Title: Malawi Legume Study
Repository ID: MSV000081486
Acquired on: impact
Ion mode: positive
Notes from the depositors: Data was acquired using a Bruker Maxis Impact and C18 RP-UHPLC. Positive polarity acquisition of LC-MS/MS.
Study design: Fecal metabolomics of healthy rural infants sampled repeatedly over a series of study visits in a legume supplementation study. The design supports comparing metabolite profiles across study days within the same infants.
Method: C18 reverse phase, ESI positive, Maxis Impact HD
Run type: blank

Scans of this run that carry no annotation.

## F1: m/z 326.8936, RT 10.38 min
271.067  5.2
259.018  5.7
252.903  5.0
190.968  6.0
190.902  7.6
158.964  57.2
90.976  100.0

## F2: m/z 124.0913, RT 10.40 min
122.079  23.6
84.065  23.6
84.058  17.1
83.060  100.0
82.061  24.4

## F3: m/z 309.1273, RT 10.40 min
307.154  100.0
307.050  42.6
292.081  44.4
275.169  44.4
263.131  50.0
254.097  40.8
242.924  51.8
241.110  55.6
240.896  44.4
226.958  51.8
195.106  55.6
172.975  61.1
158.968  44.4
107.961  35.2

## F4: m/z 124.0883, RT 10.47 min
124.088  100.0
107.060  1.6

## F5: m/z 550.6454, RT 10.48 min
548.965  14.2
548.818  14.7
397.220  18.4
346.995  15.6
331.183  15.6
299.353  15.6
298.345  100.0
296.328  15.1
256.972  18.4
243.946  13.8
226.952  27.5
216.917  17.0
166.967  15.1
158.966  14.7

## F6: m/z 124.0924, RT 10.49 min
84.055  90.3
83.059  100.0
82.065  41.9
